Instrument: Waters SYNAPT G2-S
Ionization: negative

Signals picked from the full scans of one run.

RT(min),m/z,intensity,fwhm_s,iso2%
11.25,744.489,8.3e2,24,-
11.25,913.494,8.0e2,39,-
11.25,854.501,7.0e2,11,-
11.25,790.498,6.9e2,15,-
11.25,897.544,6.5e2,20,-
11.25,1044.793,5.8e2,9,-
11.25,325.184,5.0e2,23,-
11.25,600.203,4.8e2,11,-
11.26,793.499,3.6e3,27,-
11.26,769.500,3.1e3,32,-
11.26,824.542,2.4e3,31,-
11.26,855.499,2.4e3,73,-
11.26,745.554,2.3e3,33,-
11.26,898.557,2.1e3,38,-
11.26,702.396,2.1e3,6,-
11.26,804.516,2.0e3,27,-
11.26,660.386,2.0e3,23,-
11.26,721.482,1.9e3,24,-
11.26,632.356,1.8e3,5,-
11.26,834.562,1.6e3,10,-
11.26,737.476,1.5e3,18,-
11.26,713.474,1.3e3,24,-
11.26,844.470,1.2e3,23,-
11.26,696.467,1.2e3,27,-
11.26,779.482,1.1e3,47,-
11.26,846.560,1.1e3,46,-
11.26,825.471,1.1e3,14,-
11.26,746.420,1.1e3,34,-
11.26,678.270,1.1e3,4,-
11.26,864.469,1.0e3,17,-
11.26,849.559,9.9e2,27,-
11.26,714.396,9.5e2,6,-
11.26,481.296,9.4e2,13,-
11.26,780.513,9.0e2,44,-
11.26,759.503,8.6e2,13,-
11.26,873.536,8.3e2,23,-
11.26,673.476,7.1e2,12,-
11.26,814.439,7.1e2,19,-
11.26,801.547,6.6e2,15,-
11.26,852.496,5.9e2,7,-
11.26,636.386,5.6e2,25,-
11.28,661.437,3.2e3,42,-
11.28,831.657,1.3e3,37,-
11.28,845.532,1.2e3,14,-
11.28,721.475,1.0e3,24,-
11.28,721.499,9.7e2,8,-
11.28,816.462,7.9e2,30,-
11.30,589.298,8.6e2,4,-
11.31,836.517,1.6e3,18,-
11.31,858.616,9.4e2,21,-
11.33,831.515,5.7e2,25,-
11.33,779.560,5.4e2,11,-
11.35,621.436,1.3e3,8,-
11.35,868.563,8.8e2,17,-
11.35,851.481,8.2e2,12,-
11.35,780.483,8.0e2,37,-
11.35,875.579,6.9e2,11,-
11.35,847.509,5.7e2,16,-
11.35,768.483,5.5e2,6,-
11.35,363.326,5.4e2,7,-
11.35,692.411,5.3e2,8,-
11.38,695.464,2.9e3,32,-
11.38,836.539,2.6e3,13,-
11.38,791.484,2.3e3,27,-
11.38,795.513,2.2e3,20,-
11.38,823.561,1.9e3,7,-
11.38,824.465,1.8e3,19,-
11.38,781.498,1.8e3,6,-
11.38,880.494,1.8e3,24,-
11.38,536.370,1.6e3,13,-
11.38,850.557,1.6e3,39,-
11.38,297.244,1.5e3,7,-
11.38,606.485,1.5e3,12,-
11.38,644.391,1.4e3,7,-
11.38,818.534,1.3e3,22,-
11.38,468.308,1.3e3,10,-
11.38,756.551,1.3e3,8,-
11.38,728.412,1.2e3,17,-
11.38,898.509,1.2e3,11,-
11.38,590.344,9.7e2,9,-
11.38,605.369,9.4e2,19,-
11.38,755.486,8.6e2,12,-
11.38,730.426,8.4e2,22,-
11.38,846.569,8.3e2,33,-
11.38,562.385,8.1e2,8,-
11.38,686.401,7.9e2,11,-
11.38,876.581,7.8e2,17,-
11.38,808.471,7.7e2,26,-
11.38,479.349,7.7e2,17,-
11.38,830.501,7.6e2,11,-
11.38,831.486,7.5e2,9,-
11.38,894.494,7.3e2,8,-
11.38,894.545,7.2e2,33,-
11.38,548.334,6.9e2,8,-
11.38,785.505,6.6e2,22,-
11.38,812.429,6.5e2,22,-
11.38,608.482,5.9e2,7,-
11.38,677.432,5.4e2,27,-
11.39,564.238,3.0e3,6,-
11.39,566.344,3.0e3,3,-
